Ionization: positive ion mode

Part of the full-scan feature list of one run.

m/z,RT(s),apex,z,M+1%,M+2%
684.580,1058,1.7e2,-,-,-
607.535,1059,2.1e2,-,-,-
580.560,1059,1.7e2,-,-,-
555.454,1059,1.7e2,-,-,-
620.575,1059,2.2e2,-,-,-
586.479,1059,2.0e2,-,-,-
498.395,1059,2.0e2,-,-,-
648.602,1059,1.9e2,-,-,-
636.606,1059,1.8e2,-,-,-
509.460,1059,1.7e2,-,-,-
608.580,1060,2.2e2,-,-,-
622.575,1060,2.4e2,-,-,-
617.507,1060,2.1e2,-,-,-
618.552,1060,2.0e2,-,-,-
589.501,1060,1.9e2,-,-,-
508.459,1060,1.9e2,-,-,-
551.505,1060,1.8e2,-,-,-
507.438,1061,2.4e2,-,-,-
449.374,1061,2.0e2,-,-,-
520.455,1061,1.7e2,-,-,-
604.553,1061,2.1e2,-,-,-
510.471,1061,1.7e2,-,-,-
515.418,1062,2.2e2,-,-,-
538.501,1062,2.2e2,-,-,-
463.387,1062,2.9e2,1,50,-
557.457,1062,2.3e2,-,-,-
453.399,1062,2.1e2,-,-,-
556.445,1062,2.1e2,-,-,-
597.497,1062,2.1e2,-,-,-
672.568,1062,1.7e2,-,-,-
521.456,1063,2.7e2,-,-,-
572.459,1063,2.7e2,-,-,-
585.480,1063,2.4e2,-,-,-
600.489,1063,2.4e2,-,-,-
509.456,1063,2.0e2,-,-,-
534.472,1063,1.9e2,-,-,-
699.580,1063,1.8e2,-,-,-
642.541,1063,1.7e2,-,-,-
475.387,1063,2.9e2,-,-,-
567.491,1063,2.7e2,-,-,-
485.377,1063,2.3e2,-,-,-
560.485,1063,2.0e2,-,-,-
459.350,1063,2.0e2,-,-,-
541.439,1063,1.8e2,-,-,-
407.327,1063,1.8e2,-,-,-
616.518,1064,2.5e2,-,-,-
533.458,1064,2.4e2,-,-,-
535.474,1064,2.3e2,-,-,-
548.486,1064,2.3e2,-,-,-
562.497,1064,2.2e2,-,-,-
564.520,1064,2.2e2,-,-,-
508.452,1064,2.1e2,-,-,-
575.502,1064,2.0e2,-,-,-
620.587,1064,2.0e2,-,-,-
437.372,1064,1.8e2,-,-,-
531.438,1064,2.8e2,-,-,-
477.402,1064,2.7e2,-,-,-
505.430,1064,2.6e2,-,-,-
519.444,1064,2.5e2,-,-,-
601.496,1064,2.4e2,-,-,-
587.490,1064,2.2e2,-,-,-
499.392,1064,2.2e2,-,-,-
537.491,1064,2.1e2,-,-,-
592.561,1064,2.0e2,-,-,-
614.501,1065,2.6e2,-,-,-
592.549,1065,2.4e2,-,-,-
522.471,1065,2.3e2,-,-,-
493.432,1065,2.2e2,-,-,-
603.527,1065,2.1e2,-,-,-
523.477,1065,2.0e2,-,-,-
628.532,1065,1.8e2,-,-,-
504.422,1065,1.7e2,-,-,-
489.396,1065,2.9e2,-,-,-
573.470,1065,2.6e2,-,-,-
549.487,1065,2.2e2,-,-,-
700.540,1065,2.2e2,-,-,-
523.469,1065,2.2e2,-,-,-
586.483,1065,2.2e2,-,-,-
603.513,1065,2.1e2,-,-,-
618.559,1065,2.1e2,-,-,-
495.443,1065,2.0e2,-,-,-
546.468,1065,1.9e2,-,-,-
606.575,1065,1.9e2,-,-,-
629.521,1065,1.9e2,-,-,-
503.413,1066,2.7e2,-,-,-
577.496,1066,2.5e2,-,-,-
578.534,1066,2.3e2,-,-,-
545.459,1066,2.3e2,-,-,-
527.422,1066,2.1e2,-,-,-
481.429,1066,1.9e2,-,-,-
421.341,1066,1.8e2,-,-,-
439.381,1066,1.8e2,-,-,-
491.416,1066,2.8e2,-,-,-
465.401,1066,2.8e2,-,-,-
517.429,1066,2.7e2,-,-,-
529.422,1066,2.6e2,-,-,-
451.385,1066,2.5e2,-,-,-
473.368,1066,2.3e2,-,-,-
493.435,1066,2.3e2,-,-,-
536.485,1066,2.3e2,-,-,-
482.414,1066,2.2e2,-,-,-
410.344,1066,2.2e2,-,-,-
501.402,1066,2.2e2,-,-,-
526.419,1066,2.0e2,-,-,-
619.533,1066,1.9e2,-,-,-
656.557,1066,1.7e2,-,-,-
479.417,1067,2.7e2,-,-,-
461.372,1067,2.6e2,1,48,-
487.381,1067,2.5e2,-,-,-
543.444,1067,2.3e2,-,-,-
449.371,1067,2.1e2,-,-,-
467.417,1067,2.0e2,-,-,-
562.505,1067,1.9e2,-,-,-
527.842,1067,1.8e2,-,-,-
433.339,1067,1.8e2,-,-,-
486.815,1068,3.4e2,1,39,-
467.794,1068,6.8e2,-,-,-
562.663,1068,4.4e2,-,-,-
488.816,1068,4.2e2,-,-,-
453.781,1068,3.9e2,-,-,-
338.864,1069,1.2e3,-,-,-
336.865,1069,1.2e3,-,-,-
306.871,1069,1.0e3,-,-,-
334.869,1069,9.1e2,-,-,-
190.976,1069,7.0e2,-,-,-
102.506,1069,7.0e2,-,-,-
103.506,1069,4.9e2,-,-,-
192.976,1069,4.6e2,1,22,70
104.506,1069,3.5e2,-,-,-
152.951,1069,3.4e2,-,-,-
107.960,1069,3.3e2,-,-,-
125.956,1069,3.3e2,-,-,-
109.961,1069,2.7e2,-,-,-
285.852,1070,1.8e2,-,-,-
145.919,1070,1.8e2,-,-,-
184.946,1070,3.9e2,-,-,-
223.986,1070,2.3e2,-,-,-
186.954,1071,3.7e2,-,-,-
172.953,1071,6.1e2,-,-,-
131.929,1071,3.6e2,-,-,-
144.981,1071,2.5e2,-,-,-
149.951,1074,4.2e2,1,7,60
186.955,1074,2.7e2,-,-,-
130.965,1074,3.7e2,-,-,-
153.950,1074,2.1e2,-,-,-
299.884,1074,1.7e2,-,-,-
128.950,1075,2.9e2,1,15,-
295.877,1075,2.2e2,-,-,-
158.958,1075,6.9e2,-,-,-
110.016,1075,4.0e2,-,-,-
111.974,1075,2.1e2,-,-,-
297.876,1075,1.7e2,-,-,-
182.980,1076,4.9e2,-,-,-
159.967,1076,1.7e2,1,13,-
154.987,1078,4.1e2,-,-,-
141.952,1080,9.1e2,-,-,-
113.958,1081,8.4e2,-,-,-
287.883,1081,3.4e2,1,17,-
258.880,1081,3.3e2,1,29,15
246.859,1084,2.6e2,-,-,-
